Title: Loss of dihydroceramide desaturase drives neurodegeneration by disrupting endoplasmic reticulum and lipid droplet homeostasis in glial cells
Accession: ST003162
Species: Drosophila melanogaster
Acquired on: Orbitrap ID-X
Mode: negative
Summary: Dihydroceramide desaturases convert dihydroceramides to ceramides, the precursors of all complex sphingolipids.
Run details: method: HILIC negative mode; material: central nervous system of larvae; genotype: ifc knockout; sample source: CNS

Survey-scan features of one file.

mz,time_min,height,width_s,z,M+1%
102.056,6.36,3.8e4,10,-,-
93.009,6.38,1.2e5,18,-,-
489.147,6.38,7.8e4,7,1,24
446.152,6.38,2.6e4,7,-,-
74.025,6.41,6.6e4,14,-,-
147.030,6.44,1.1e6,9,1,6
104.035,6.44,1.2e5,9,-,-
96.970,6.44,7.9e4,5,-,-
129.019,6.44,7.2e4,7,1,4
168.990,6.47,8.3e4,7,1,2
91.030,6.47,2.7e4,26,-,-
97.041,6.51,2.7e4,7,-,-
94.981,6.54,2.2e5,28,-,-
214.048,6.57,3.4e5,9,1,4
214.045,6.57,4.7e4,8,-,-
88.040,6.57,4.4e4,72,-,-
96.969,6.60,2.4e5,8,-,-
96.969,6.60,5.2e4,9,-,-
78.958,6.63,7.4e4,8,-,-
258.038,6.63,3.4e4,8,-,-
194.946,6.69,5.8e5,8,1,0
196.895,6.69,2.7e4,8,-,-
292.923,6.72,2.8e5,11,-,-
78.958,6.72,1.2e5,6,-,-
194.943,6.72,8.5e4,11,-,-
158.925,6.72,4.8e4,9,-,-
78.959,6.76,4.4e5,13,-,-
390.901,6.76,3.4e4,13,-,-
176.934,6.76,3.0e4,15,-,-
292.918,6.76,2.9e4,9,-,-
93.009,6.82,9.0e4,13,-,-
133.012,6.82,3.4e4,8,1,15
606.076,6.85,3.8e4,9,1,20
115.003,6.88,2.5e4,6,1,7
133.014,6.91,7.3e5,10,1,4
133.012,6.98,1.2e5,8,-,-
93.009,6.98,9.1e4,10,-,-
94.980,7.04,1.4e5,8,-,-
140.012,7.04,3.5e4,10,-,-
196.895,7.07,5.2e4,17,-,-
126.905,7.07,4.7e4,19,-,-
99.020,7.07,3.8e4,19,-,-
94.981,7.10,1.5e5,17,-,-
94.980,7.10,3.3e4,17,-,-
91.022,7.14,1.2e5,15,-,-
93.009,7.14,1.1e5,10,1,4
91.021,7.14,2.8e4,10,-,-
93.009,7.14,2.4e4,10,-,-
426.023,7.20,1.3e5,8,1,7
116.035,7.29,2.5e4,8,-,-
94.981,7.33,1.5e5,13,-,-
91.022,7.33,1.2e5,11,-,-
126.905,7.33,4.9e4,13,-,-
94.981,7.39,1.5e5,12,-,-
259.023,7.39,1.1e5,12,-,-
93.009,7.39,1.1e5,19,-,-
128.035,7.39,3.6e4,46,-,-
112.985,7.39,3.1e4,27,-,-
97.041,7.39,2.6e4,13,-,-
98.025,7.39,2.6e4,29,1,4
99.020,7.45,4.1e4,25,-,-
116.928,7.49,3.7e4,29,-,-
116.035,7.52,3.5e4,13,-,-
565.049,7.52,2.7e4,10,1,15
83.025,7.55,2.5e4,34,-,-
91.022,7.58,1.3e5,11,-,-
93.009,7.58,1.1e5,13,-,-
126.905,7.58,5.2e4,36,-,-
166.054,7.58,3.4e4,143,-,-
112.985,7.58,3.4e4,32,-,-
96.960,7.61,5.2e4,13,-,-
99.020,7.61,3.9e4,11,-,-
91.021,7.61,3.0e4,10,-,-
97.041,7.61,2.9e4,19,1,4
96.960,7.71,1.1e5,17,-,-
259.022,7.74,2.8e5,10,1,6
91.030,7.81,2.5e4,33,-,-
88.988,7.84,1.3e5,10,1,2
88.987,7.84,3.5e4,15,1,8
94.980,7.84,3.5e4,34,-,-
184.985,7.84,2.5e4,6,-,-
194.927,8.00,1.8e5,8,-,-
98.956,8.00,4.7e4,6,-,-
194.925,8.00,2.6e4,8,-,-
282.953,8.03,4.4e4,8,-,-
253.071,8.06,4.6e4,10,1,6
184.986,8.09,9.8e4,15,1,1
96.969,8.09,7.9e4,17,-,-
112.985,8.16,3.1e4,10,-,-
74.025,8.19,2.5e4,33,-,-
91.030,8.19,2.4e4,10,-,-
96.970,8.22,8.1e4,55,-,-
128.035,8.22,3.6e4,54,-,-
166.975,8.32,6.5e4,8,-,-
126.905,8.32,4.8e4,21,-,-
78.959,8.35,3.3e4,11,-,-
94.981,8.38,1.6e5,34,-,-
91.022,8.38,1.4e5,33,-,-
88.040,8.38,4.2e4,48,-,-
97.041,8.38,3.1e4,31,-,-
